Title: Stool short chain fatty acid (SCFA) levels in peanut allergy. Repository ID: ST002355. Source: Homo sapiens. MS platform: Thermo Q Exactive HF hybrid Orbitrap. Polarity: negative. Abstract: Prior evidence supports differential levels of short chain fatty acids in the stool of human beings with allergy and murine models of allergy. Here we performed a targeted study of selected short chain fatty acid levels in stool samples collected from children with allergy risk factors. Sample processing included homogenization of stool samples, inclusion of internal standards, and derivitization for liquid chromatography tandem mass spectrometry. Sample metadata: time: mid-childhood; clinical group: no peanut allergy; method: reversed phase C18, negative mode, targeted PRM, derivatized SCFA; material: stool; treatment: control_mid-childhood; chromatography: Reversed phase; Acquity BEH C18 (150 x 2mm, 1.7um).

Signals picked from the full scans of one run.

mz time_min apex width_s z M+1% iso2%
183.9127 5.86 5.6e3 8 - - -
228.9941 5.86 5.3e3 11 - - -
392.8469 5.86 5.1e3 5 - - -
277.8770 5.86 1.2e4 25 - - -
479.2294 5.86 8.2e3 2 - - -
321.9042 5.86 1.2e4 65 - - -
216.9665 5.86 8.0e3 27 - - -
222.9835 5.86 7.4e3 17 - - -
345.8647 5.86 5.5e3 5 - - -
422.9455 5.86 5.3e3 3 - - -
174.9975 5.87 2.1e4 8 - - -
199.8991 5.87 1.1e4 3 - - -
365.8894 5.87 1.1e4 4 - - -
181.9371 5.87 9.7e3 8 - - -
189.8885 5.87 6.4e3 2 - - -
384.8630 5.87 5.9e3 4 - - -
184.9181 5.87 5.8e3 1 - - -
263.8896 5.87 5.4e3 3 - - -
295.8821 5.87 5.1e3 7 - - -
265.8902 5.87 1.7e4 67 - - -
166.9260 5.87 1.2e4 24 - - -
292.9093 5.87 1.2e4 66 - - -
235.9914 5.87 1.2e4 11 - - -
222.9616 5.87 8.7e3 64 - - -
270.9488 5.87 8.2e3 5 - - -
323.9096 5.87 7.3e3 17 - - -
291.8654 5.87 6.2e3 22 - - -
232.9528 5.87 5.9e3 2 - - -
316.8970 5.87 5.8e3 5 - - -
351.0952 5.88 8.5e3 3 - - -
415.8673 5.88 7.2e3 6 - - -
193.9318 5.88 5.2e3 5 - - -
237.9561 5.88 5.0e3 3 - - -
249.9192 5.88 7.8e3 6 - - -
400.9099 5.88 7.7e3 9 - - -
276.9801 5.88 5.7e3 15 - - -
194.9664 5.88 5.1e3 5 - - -
252.0991 5.89 1.6e4 3 - - -
182.9212 5.89 1.3e4 9 - - -
325.8626 5.89 7.3e3 12 - - -
355.8938 5.89 6.2e3 28 - - -
355.8558 5.89 5.8e3 3 - - -
276.9224 5.89 5.4e3 13 - - -
377.8580 5.89 5.2e3 9 - - -
272.9446 5.90 5.5e3 11 - - -
339.8850 5.90 8.2e3 61 - - -
464.8791 5.90 6.8e3 63 - - -
215.0097 5.91 3.1e4 4 - - -
215.9264 5.91 5.4e3 4 - - -
169.0863 5.91 5.2e3 4 - - -
292.1056 5.91 2.6e4 5 - - -
197.9227 5.91 9.8e3 57 - - -
163.0393 5.91 5.2e3 13 - - -
294.0737 5.91 1.2e4 3 - - -
237.9245 5.91 7.0e3 42 - - -
189.0528 5.91 6.2e3 20 - - -
207.8365 5.92 1.3e4 62 - - -
207.9185 5.92 1.3e4 44 - - -
218.9702 5.92 8.3e3 27 - - -
240.9028 5.92 5.6e3 2 - - -
387.8765 5.92 5.5e3 2 - - -
261.8927 5.92 5.1e3 10 - - -
267.8871 5.92 5.1e3 3 - - -
160.8413 5.92 5.0e3 26 - - -
339.9092 5.92 8.2e3 32 - - -
169.0500 5.92 7.8e3 19 - - -
158.0144 5.92 6.8e3 10 - - -
207.8775 5.92 6.0e3 18 - - -
482.8781 5.92 5.1e3 3 - - -
199.8991 5.93 8.7e3 2 - - -
244.8882 5.93 5.9e3 5 - - -
224.8828 5.93 5.3e3 3 - - -
370.8872 5.93 1.5e4 62 - - -
422.9455 5.93 5.7e3 15 - - -
192.9323 5.93 5.2e3 8 - - -
214.9484 5.94 6.4e3 60 - - -
209.9187 5.94 6.2e3 55 - - -
345.8646 5.94 5.2e3 2 - - -
155.8734 5.94 5.2e3 7 - - -
174.9143 5.94 2.5e4 8 - - -
166.9072 5.94 9.5e3 36 - - -
180.8124 5.94 7.4e3 13 - - -
172.9291 5.94 6.7e3 48 - - -
492.8063 5.94 5.8e3 4 - - -
199.0584 5.94 5.7e3 60 - - -
380.9234 5.94 5.4e3 12 - - -
340.0982 5.94 5.2e3 2 - - -
328.8950 5.94 1.1e4 53 - - -
294.0929 5.94 7.5e3 3 - - -
160.9147 5.94 5.8e3 15 - - -
178.9936 5.94 5.4e3 2 - - -
387.0953 5.95 2.5e4 4 - - -
205.8394 5.95 1.3e4 54 - - -
181.0170 5.95 9.7e3 3 - - -
325.9068 5.95 6.9e3 60 - - -
271.9247 5.95 5.0e3 4 - - -
409.0772 5.96 1.5e4 3 - - -
404.0854 5.96 1.2e4 3 - - -
293.0897 5.96 1.1e4 3 - - -
339.9126 5.96 9.6e3 3 - - -
